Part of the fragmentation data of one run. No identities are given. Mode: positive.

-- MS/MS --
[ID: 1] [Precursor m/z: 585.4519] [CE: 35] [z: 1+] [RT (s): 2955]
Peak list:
• 567.432[100]
• 493.374[51]
• 568.549[43]
• 511.363[21]
• 494.499[21]
• 475.443[17]
• 512.465[10]
• 501.435[8]
• 476.428[7]
• 487.433[7]
• 529.465[7]
• 549.440[7]
• 515.425[7]
• 461.374[6]
• 473.408[6]
• 355.265[5]
• 309.280[5]
• 335.279[4]
• 489.454[4]
• 395.345[4]
• 337.410[4]

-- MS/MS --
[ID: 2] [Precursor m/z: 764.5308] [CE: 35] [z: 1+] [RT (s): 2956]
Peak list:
• 585.423[100]
• 567.411[12]
• 729.279[5]

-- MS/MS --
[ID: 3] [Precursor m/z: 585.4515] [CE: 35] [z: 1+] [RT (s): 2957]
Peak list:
• 567.415[100]
• 493.415[46]
• 511.414[20]
• 475.343[19]
• 549.472[8]
• 461.414[8]
• 515.335[7]
• 501.414[7]
• 529.401[7]
• 335.271[7]
• 489.322[6]
• 487.416[6]
• 473.501[5]
• 447.402[5]
• 309.331[5]
• 307.224[4]
• 409.298[4]
• 381.365[4]

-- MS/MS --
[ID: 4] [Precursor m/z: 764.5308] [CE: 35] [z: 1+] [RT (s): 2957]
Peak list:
• 586.544[100]
• 585.739[26]
• 568.600[17]
• 516.215[12]
• 747.068[11]
• 730.349[11]
• 704.952[10]
• 482.541[8]
• 567.566[8]
• 705.556[7]
• 498.366[6]
• 235.055[6]
• 693.164[5]
• 377.260[5]
• 511.210[5]
• 673.755[5]
• 457.426[5]
• 357.309[5]
• 490.673[4]
• 709.694[4]
• 448.455[4]
• 275.234[4]
• 734.207[4]
• 318.951[4]

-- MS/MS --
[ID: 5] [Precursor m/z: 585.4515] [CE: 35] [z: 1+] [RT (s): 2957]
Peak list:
• 567.371[100]
• 493.383[47]
• 568.456[40]
• 511.412[21]
• 475.431[19]
• 494.515[18]
• 487.416[8]
• 549.450[8]
• 501.418[8]
• 476.413[7]
• 515.335[6]
• 529.432[6]
• 512.516[6]
• 461.448[6]
• 447.241[6]
• 473.390[5]
• 337.321[5]
• 309.311[5]
• 395.332[5]
• 433.282[4]

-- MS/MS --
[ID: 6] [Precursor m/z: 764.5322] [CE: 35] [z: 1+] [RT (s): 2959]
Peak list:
• 585.370[100]
• 567.526[14]
• 335.270[5]
• 729.255[4]

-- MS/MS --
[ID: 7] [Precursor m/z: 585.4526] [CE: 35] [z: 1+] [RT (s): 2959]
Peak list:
• 567.425[100]
• 493.494[48]
• 475.336[23]
• 511.394[20]
• 501.364[8]
• 461.375[8]
• 529.502[8]
• 487.460[7]
• 515.359[7]
• 549.442[7]
• 309.193[6]
• 473.560[6]
• 503.410[5]
• 335.199[5]
• 395.434[5]
• 307.086[4]
• 381.319[4]

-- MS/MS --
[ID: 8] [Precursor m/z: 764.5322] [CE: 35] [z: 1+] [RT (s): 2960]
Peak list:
• 586.635[100]
• 585.457[20]
• 624.118[17]
• 568.510[16]
• 747.377[12]
• 308.265[10]
• 536.600[7]
• 667.528[7]
• 321.279[6]
• 632.544[6]
• 452.397[6]
• 730.473[6]
• 368.275[6]
• 558.799[5]
• 652.620[5]
• 351.033[5]
• 427.373[5]
• 477.128[4]
• 603.663[4]

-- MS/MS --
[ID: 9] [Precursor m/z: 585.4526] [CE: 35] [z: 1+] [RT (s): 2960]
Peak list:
• 567.420[100]
• 493.374[46]
• 568.455[35]
• 475.334[21]
• 511.382[19]
• 494.459[16]
• 512.505[8]
• 549.487[8]
• 487.391[8]
• 529.419[8]
• 501.388[6]
• 515.421[6]
• 335.297[6]
• 461.375[6]
• 476.400[6]
• 309.269[6]
• 473.357[5]
• 395.371[4]
• 337.321[4]

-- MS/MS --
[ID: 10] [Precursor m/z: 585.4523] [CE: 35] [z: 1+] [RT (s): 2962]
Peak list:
• 567.414[100]
• 493.391[39]
• 511.343[19]
• 475.418[19]
• 529.370[9]
• 549.358[8]
• 501.324[7]
• 461.373[7]
• 487.360[6]
• 515.501[6]
• 473.462[5]
• 335.288[5]
• 309.303[5]
• 337.349[5]
• 447.397[4]
• 307.302[4]

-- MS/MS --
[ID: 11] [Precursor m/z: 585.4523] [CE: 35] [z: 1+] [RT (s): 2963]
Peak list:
• 567.454[100]
• 568.361[47]
• 493.399[44]
• 494.467[24]
• 511.454[22]
• 475.394[19]
• 487.326[9]
• 549.469[8]
• 476.430[8]
• 461.292[8]
• 529.527[7]
• 501.352[7]
• 512.436[7]
• 473.302[6]
• 309.377[5]
• 489.378[5]
• 337.303[5]
• 395.390[5]
• 355.378[5]
• 515.424[4]
• 341.391[4]

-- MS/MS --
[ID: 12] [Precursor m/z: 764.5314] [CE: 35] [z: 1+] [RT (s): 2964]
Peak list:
• 585.383[100]
• 567.545[14]
• 335.248[5]
• 729.397[4]

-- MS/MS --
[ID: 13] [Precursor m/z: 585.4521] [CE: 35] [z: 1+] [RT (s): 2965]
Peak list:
• 567.382[100]
• 493.399[43]
• 475.391[22]
• 511.486[20]
• 461.428[9]
• 487.428[8]
• 549.524[7]
• 501.418[7]
• 515.430[7]
• 335.298[6]
• 489.336[6]
• 473.471[6]
• 447.458[6]
• 529.481[6]
• 337.292[5]
• 309.319[4]

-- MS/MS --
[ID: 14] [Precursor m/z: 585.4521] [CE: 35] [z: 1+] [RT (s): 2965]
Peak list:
• 567.450[100]
• 493.429[46]
• 568.480[41]
• 511.417[21]
• 475.456[20]
• 494.419[18]
• 512.412[9]
• 549.441[8]
• 529.561[8]
• 487.434[7]
• 476.412[7]
• 461.403[6]
• 337.389[6]
• 501.392[6]
• 515.382[5]
• 447.330[5]
• 341.218[4]
• 381.344[4]
• 395.409[4]
• 281.214[4]
• 473.514[4]
• 429.301[4]

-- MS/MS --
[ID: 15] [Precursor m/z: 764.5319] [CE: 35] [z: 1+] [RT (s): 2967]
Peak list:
• 585.363[100]
• 567.420[14]
• 335.352[4]
• 729.408[4]

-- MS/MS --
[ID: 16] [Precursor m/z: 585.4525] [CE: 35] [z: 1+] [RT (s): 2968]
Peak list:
• 567.518[100]
• 493.456[43]
• 475.405[21]
• 511.469[20]
• 549.419[9]
• 515.343[8]
• 529.463[8]
• 566.896[8]
• 487.528[7]
• 501.360[6]
• 461.335[6]
• 337.336[6]
• 335.267[6]
• 473.402[5]
• 395.453[5]
• 447.464[4]
• 333.308[4]
• 489.331[4]

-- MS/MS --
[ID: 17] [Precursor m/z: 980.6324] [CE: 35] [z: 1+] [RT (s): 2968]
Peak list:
• 963.404[100]
• 807.267[95]
• 809.358[91]
• 621.555[76]
• 335.178[72]
• 891.526[70]
• 490.562[67]
• 915.930[65]
• 824.288[62]
• 337.263[59]
• 755.531[54]
• 639.546[49]
• 779.663[46]
• 836.475[46]
• 865.387[44]
• 508.309[41]
• 819.722[39]
• 475.121[39]
• 690.130[37]
• 521.582[36]
• 381.740[36]
• 659.660[35]
• 896.440[33]
• 654.986[27]
• 704.301[26]
• 575.420[24]
• 801.252[24]
• 355.146[22]

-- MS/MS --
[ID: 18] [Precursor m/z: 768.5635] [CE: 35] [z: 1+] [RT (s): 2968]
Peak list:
• 491.308[100]
• 589.517[69]
• 519.436[57]
• 750.535[13]
• 571.427[10]
• 337.323[9]
• 733.162[4]

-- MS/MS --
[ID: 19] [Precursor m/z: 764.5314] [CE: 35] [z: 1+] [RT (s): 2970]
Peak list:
• 585.389[100]
• 567.404[15]
• 729.258[5]
• 335.264[4]

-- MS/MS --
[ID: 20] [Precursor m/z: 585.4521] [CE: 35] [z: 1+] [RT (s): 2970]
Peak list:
• 567.393[100]
• 493.361[40]
• 511.406[22]
• 475.318[19]
• 487.369[8]
• 529.531[7]
• 515.477[7]
• 501.441[6]
• 549.420[6]
• 461.416[6]
• 337.293[6]
• 473.445[5]
• 335.378[5]
• 447.408[5]
• 307.294[4]

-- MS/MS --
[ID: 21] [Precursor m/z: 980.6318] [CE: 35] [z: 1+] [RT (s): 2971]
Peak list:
• 335.386[100]
• 962.703[64]
• 639.124[48]
• 609.447[40]
• 860.559[38]
• 907.138[37]
• 796.030[35]
• 871.627[31]
• 961.481[31]
• 639.768[30]
• 473.047[30]
• 798.830[28]
• 944.225[28]
• 370.380[26]
• 494.389[26]
• 637.347[23]
• 851.746[20]
• 632.497[19]
• 553.478[18]
• 501.489[17]
• 866.684[16]
• 893.362[15]
• 384.463[15]
• 650.535[14]
• 778.731[13]
• 403.443[13]
• 621.547[11]
• 571.178[11]

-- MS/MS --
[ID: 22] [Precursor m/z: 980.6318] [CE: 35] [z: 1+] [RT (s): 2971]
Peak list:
• 877.688[100]
• 963.364[87]
• 516.261[68]
• 953.652[59]
• 725.642[54]
• 937.397[45]
• 917.815[44]
• 325.173[41]
• 335.320[37]
• 639.752[36]
• 669.562[33]
• 473.567[32]
• 591.405[32]
• 653.210[32]
• 945.992[32]
• 550.945[32]
• 402.053[30]
• 483.352[28]
• 685.192[28]
• 935.418[27]
• 614.423[27]
• 660.910[25]
• 694.647[22]
• 443.668[22]
• 549.400[21]
• 385.042[21]
• 743.098[20]
• 727.349[20]

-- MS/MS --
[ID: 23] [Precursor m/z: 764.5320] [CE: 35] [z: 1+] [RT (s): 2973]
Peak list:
• 585.365[100]
• 567.452[14]
• 729.302[6]
• 335.336[5]

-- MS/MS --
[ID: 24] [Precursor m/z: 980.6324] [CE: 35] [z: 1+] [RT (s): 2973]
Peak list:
• 613.045[100]
• 962.323[71]
• 621.453[68]
• 638.470[65]
• 961.476[60]
• 335.314[59]
• 487.503[51]
• 783.044[49]
• 656.474[47]
• 639.674[42]
• 535.213[42]
• 537.514[40]
• 650.418[40]
• 631.921[39]
• 852.497[35]
• 349.315[34]
• 496.390[34]
• 808.689[33]
• 800.947[32]
• 619.984[27]
• 845.555[26]
• 554.555[25]
• 857.730[23]
• 333.368[20]
• 781.271[20]
• 647.759[18]
• 690.178[17]
• 337.154[16]

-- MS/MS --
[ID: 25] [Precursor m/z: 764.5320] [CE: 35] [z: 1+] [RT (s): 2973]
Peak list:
• 586.411[100]
• 747.440[60]
• 729.239[25]
• 730.779[22]
• 623.760[20]
• 373.313[14]
• 568.646[13]
• 624.744[13]
• 748.181[12]
• 441.355[11]
• 395.693[11]
• 529.786[10]
• 721.425[10]
• 227.042[10]
• 637.375[9]
• 379.022[9]
• 516.503[8]
• 467.230[8]
• 567.571[8]
• 691.179[7]
• 505.223[7]
• 336.391[7]
• 461.883[7]
• 746.068[7]
• 597.562[7]
• 315.070[6]
• 730.054[6]
• 609.310[6]

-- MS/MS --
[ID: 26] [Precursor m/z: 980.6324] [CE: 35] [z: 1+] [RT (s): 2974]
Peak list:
• 639.399[100]
• 335.416[26]
• 812.611[20]
• 963.874[16]
• 621.634[16]
• 385.153[15]
• 783.459[12]
• 333.288[11]
• 771.225[9]
• 529.454[9]
• 640.231[8]
• 671.214[8]
• 964.985[8]
• 945.945[8]
• 681.277[8]
• 497.190[7]
• 285.256[7]
• 674.648[7]
• 931.172[7]
• 946.668[6]
• 546.335[6]
• 701.298[6]
• 897.676[6]
• 547.223[6]
• 501.266[6]
• 622.302[6]
• 961.516[5]
• 819.637[5]

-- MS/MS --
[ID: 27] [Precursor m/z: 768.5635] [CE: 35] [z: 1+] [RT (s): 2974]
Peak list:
• 589.477[100]
• 491.414[71]
• 519.435[34]
• 571.542[25]
• 337.211[14]
• 750.663[10]
• 749.924[5]
• 732.796[4]

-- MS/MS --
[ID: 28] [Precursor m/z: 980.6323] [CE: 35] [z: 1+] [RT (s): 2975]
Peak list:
• 639.448[100]
• 335.264[36]
• 621.423[17]
• 783.285[12]
• 547.559[7]
• 337.341[5]

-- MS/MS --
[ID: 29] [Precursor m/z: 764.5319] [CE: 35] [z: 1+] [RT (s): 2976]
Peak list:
• 585.521[100]
• 567.620[15]
• 623.287[8]
• 746.950[6]
• 335.204[6]
• 493.513[5]
• 729.322[5]

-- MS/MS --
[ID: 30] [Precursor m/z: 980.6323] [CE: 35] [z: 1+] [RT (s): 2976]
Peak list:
• 963.425[100]
• 640.415[49]
• 639.339[29]
• 665.761[28]
• 319.301[24]
• 950.121[23]
• 547.858[17]
• 962.601[16]
• 389.783[15]
• 335.249[14]
• 782.093[14]
• 529.179[14]
• 602.956[13]
• 503.061[12]
• 772.389[12]
• 384.791[11]
• 607.189[11]
• 730.753[11]
• 661.555[10]
• 867.338[10]
• 914.999[9]
• 893.740[9]
• 801.292[8]
• 653.542[8]
• 589.198[8]
• 836.695[7]
• 786.826[6]
• 949.233[5]

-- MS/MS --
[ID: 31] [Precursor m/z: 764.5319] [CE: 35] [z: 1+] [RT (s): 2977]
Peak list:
• 586.438[100]
• 747.686[54]
• 624.143[31]
• 729.284[28]
• 747.067[27]
• 585.304[23]
• 712.360[19]
• 711.638[18]
• 568.474[17]
• 730.233[14]
• 567.630[13]
• 701.855[11]
• 308.134[10]
• 413.453[10]
• 676.346[10]
• 691.561[10]
• 703.632[10]
• 720.192[9]
• 494.650[7]
• 409.306[7]
• 373.271[7]
• 427.338[7]
• 365.287[7]
• 475.514[6]
• 721.819[6]
• 367.313[6]
• 573.556[6]
• 656.415[5]

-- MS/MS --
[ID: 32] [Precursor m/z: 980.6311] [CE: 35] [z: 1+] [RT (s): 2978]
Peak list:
• 639.485[100]
• 335.219[36]
• 621.397[16]
• 783.385[14]
• 547.494[7]
• 337.355[4]

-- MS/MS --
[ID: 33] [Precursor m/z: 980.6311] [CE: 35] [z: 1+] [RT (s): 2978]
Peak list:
• 639.344[100]
• 670.765[34]
• 529.272[33]
• 945.169[29]
• 772.647[27]
• 645.179[26]
• 555.728[22]
• 907.283[21]
• 640.582[21]
• 667.272[20]
• 892.758[19]
• 352.303[18]
• 563.218[17]
• 600.361[17]
• 949.427[16]
• 519.360[16]
• 685.435[16]
• 614.604[14]
• 635.444[14]
• 359.084[13]
• 581.809[13]
• 497.394[12]
• 535.583[12]
• 399.481[11]
• 523.455[11]
• 962.405[10]
• 816.532[10]
• 643.405[9]

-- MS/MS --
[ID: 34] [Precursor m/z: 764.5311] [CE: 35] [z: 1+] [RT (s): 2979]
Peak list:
• 585.381[100]
• 567.490[17]
• 623.257[11]
• 729.176[6]
• 335.310[6]
• 493.545[5]

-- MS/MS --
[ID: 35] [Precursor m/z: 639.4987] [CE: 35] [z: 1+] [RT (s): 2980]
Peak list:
• 621.434[100]
• 547.472[48]
• 565.457[17]
• 529.479[16]
• 335.333[11]
• 337.327[10]
• 287.248[7]
• 555.484[7]
• 603.517[6]
• 569.495[5]
• 267.232[5]
• 361.362[4]
• 269.236[4]
• 513.450[4]
• 445.322[4]
• 359.213[4]
• 285.338[4]

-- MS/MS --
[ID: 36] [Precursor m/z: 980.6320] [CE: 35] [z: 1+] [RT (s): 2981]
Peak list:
• 639.462[100]
• 335.233[31]
• 621.426[17]
• 783.400[13]
• 547.390[6]
• 337.350[5]

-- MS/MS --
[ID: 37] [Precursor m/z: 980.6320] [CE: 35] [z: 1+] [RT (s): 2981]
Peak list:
• 639.416[100]
• 963.817[66]
• 335.142[54]
• 784.014[50]
• 459.115[47]
• 632.442[44]
• 819.209[39]
• 529.310[32]
• 512.576[32]
• 913.656[31]
• 909.573[29]
• 631.458[26]
• 911.562[26]
• 670.916[25]
• 752.906[24]
• 723.399[22]
• 932.215[21]
• 319.311[18]
• 541.555[17]
• 514.597[16]
• 852.239[16]
• 385.321[16]
• 643.372[15]
• 503.788[13]
• 726.663[11]
• 870.274[11]
• 522.362[9]
• 782.814[8]

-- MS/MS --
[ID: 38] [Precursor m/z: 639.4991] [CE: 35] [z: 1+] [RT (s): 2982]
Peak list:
• 621.473[100]
• 547.476[49]
• 565.480[16]
• 529.369[13]
• 335.294[12]
• 337.342[9]
• 555.415[8]
• 287.243[6]
• 603.502[6]
• 461.425[5]
• 583.501[5]
• 285.339[5]
• 569.415[4]
• 395.401[4]

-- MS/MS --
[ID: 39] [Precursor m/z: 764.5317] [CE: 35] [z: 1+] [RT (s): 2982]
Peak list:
• 585.482[100]
• 623.376[36]
• 567.511[28]
• 746.518[8]
• 335.271[6]
• 553.355[6]
• 413.342[5]
• 715.345[5]
• 451.403[5]
• 461.375[5]
• 475.395[5]
• 728.763[4]
• 601.086[4]

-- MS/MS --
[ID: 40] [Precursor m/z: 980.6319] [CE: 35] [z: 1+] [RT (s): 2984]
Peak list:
• 639.446[100]
• 335.282[36]
• 621.497[18]
• 783.228[13]
• 547.365[6]
• 337.227[5]
• 361.271[4]

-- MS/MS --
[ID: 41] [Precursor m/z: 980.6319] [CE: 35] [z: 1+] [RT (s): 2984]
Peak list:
• 931.402[100]
• 363.176[63]
• 631.746[45]
• 639.506[42]
• 566.359[39]
• 432.747[34]
• 925.196[32]
• 744.531[31]
• 640.358[27]
• 615.543[24]
• 771.483[20]
• 429.291[20]
• 765.900[18]
• 798.905[18]
• 817.430[18]
• 851.649[18]
• 917.471[17]
• 735.602[17]
• 476.219[16]
• 687.569[16]
• 763.457[16]
• 893.240[16]
• 801.868[15]
• 949.604[15]
• 489.201[14]
• 672.111[14]
• 895.371[14]
• 659.421[12]

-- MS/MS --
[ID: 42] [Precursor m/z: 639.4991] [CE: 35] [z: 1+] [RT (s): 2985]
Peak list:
• 621.485[100]
• 547.441[58]
• 529.456[20]
• 565.526[19]
• 335.189[13]
• 337.302[10]
• 285.238[9]
• 287.307[8]
• 603.537[6]
• 555.460[5]
• 361.208[5]
• 501.553[5]
• 359.364[4]
• 389.345[4]
• 463.400[4]
• 515.425[4]
• 363.253[4]
• 541.397[4]

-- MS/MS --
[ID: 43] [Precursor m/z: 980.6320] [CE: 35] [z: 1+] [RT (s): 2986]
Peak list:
• 639.433[100]
• 335.262[36]
• 621.475[15]
• 783.400[13]
• 547.596[7]
• 337.262[6]
• 638.818[5]

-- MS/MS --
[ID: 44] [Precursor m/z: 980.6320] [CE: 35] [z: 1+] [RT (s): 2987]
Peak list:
• 639.351[100]
• 621.399[25]
• 453.509[18]
• 335.047[18]
• 645.408[17]
• 963.667[16]
• 554.719[15]
• 730.241[14]
• 548.621[13]
• 962.608[12]
• 405.718[12]
• 361.653[12]
• 617.308[12]
• 775.367[11]
• 861.982[11]
• 640.667[11]
• 504.287[11]
• 783.382[11]
• 463.721[10]
• 936.528[9]
• 580.418[9]
• 695.625[8]
• 815.557[8]
• 964.282[8]
• 398.149[8]
• 539.820[7]
• 519.722[7]
• 945.723[7]

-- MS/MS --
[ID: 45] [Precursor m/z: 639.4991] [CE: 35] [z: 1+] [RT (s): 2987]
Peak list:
• 621.429[100]
• 547.405[54]
• 565.337[14]
• 529.496[14]
• 335.306[11]
• 287.266[10]
• 337.326[10]
• 285.313[6]
• 555.517[5]
• 269.172[5]
• 583.568[4]
• 359.326[4]
• 267.291[4]
• 463.384[4]
• 611.397[4]

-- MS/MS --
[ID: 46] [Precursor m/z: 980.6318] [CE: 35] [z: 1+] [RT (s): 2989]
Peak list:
• 639.411[100]
• 335.245[32]
• 621.546[16]
• 783.384[13]
• 547.429[7]
• 337.282[6]

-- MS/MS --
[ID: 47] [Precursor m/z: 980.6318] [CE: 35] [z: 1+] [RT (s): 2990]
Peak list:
• 639.540[100]
• 336.339[49]
• 640.740[47]
• 798.078[36]
• 962.992[30]
• 390.167[26]
• 337.168[26]
• 945.860[23]
• 921.771[19]
• 914.688[19]
• 629.147[18]
• 725.456[17]
• 545.299[16]
• 784.283[16]
• 335.364[16]
• 651.343[15]
• 637.373[14]
• 434.313[13]
• 928.541[12]
• 678.585[11]
• 537.152[11]
• 852.293[11]
• 499.166[11]
• 903.081[9]
• 487.091[8]
• 965.498[8]
• 319.165[7]

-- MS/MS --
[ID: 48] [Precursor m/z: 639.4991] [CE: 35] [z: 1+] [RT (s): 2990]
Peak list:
• 621.414[100]
• 547.451[46]
• 529.495[17]
• 565.489[15]
• 337.333[10]
• 335.390[9]
• 287.179[8]
• 603.608[7]
• 555.456[6]
• 389.208[5]
• 463.507[5]
• 417.366[5]
• 363.358[5]
• 361.341[4]
• 267.265[4]
• 475.513[4]
• 527.370[4]
• 487.371[4]
• 241.196[4]
• 339.253[4]

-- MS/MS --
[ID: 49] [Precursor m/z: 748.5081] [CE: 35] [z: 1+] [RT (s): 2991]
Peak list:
• 731.644[100]
• 563.803[28]
• 732.609[28]
• 647.272[21]
• 437.503[21]
• 635.979[20]
• 663.513[18]
• 587.405[18]
• 705.548[18]
• 676.316[16]
• 648.675[16]
• 656.133[16]
• 675.442[15]
• 483.777[14]
• 697.156[14]
• 505.175[14]
• 643.407[13]
• 637.489[12]
• 328.274[12]
• 511.335[11]
• 703.219[11]
• 348.215[11]
• 409.696[11]
• 607.296[10]
• 239.190[10]
• 719.047[9]
• 703.965[9]
• 717.327[8]

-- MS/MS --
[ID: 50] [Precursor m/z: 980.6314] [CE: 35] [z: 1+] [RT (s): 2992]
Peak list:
• 639.420[100]
• 335.304[29]
• 621.494[17]
• 783.226[13]
• 337.342[7]
• 547.539[7]

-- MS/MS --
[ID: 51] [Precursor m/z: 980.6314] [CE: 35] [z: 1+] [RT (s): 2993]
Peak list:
• 639.318[100]
• 632.541[79]
• 926.636[73]
• 948.897[52]
• 337.394[42]
• 800.572[38]
• 834.410[37]
• 462.328[36]
• 964.110[35]
• 962.473[32]
• 302.134[30]
• 827.484[28]
• 643.150[17]
• 640.573[17]
• 543.033[16]
• 949.723[16]
• 748.444[14]
• 336.172[12]

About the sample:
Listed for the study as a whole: Physcomitrium patens, blank sample
Instrument: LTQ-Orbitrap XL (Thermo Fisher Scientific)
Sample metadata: strain: Gransden; treatment: control; organism: Physcomitrium patens; tissue: gametophore
Project: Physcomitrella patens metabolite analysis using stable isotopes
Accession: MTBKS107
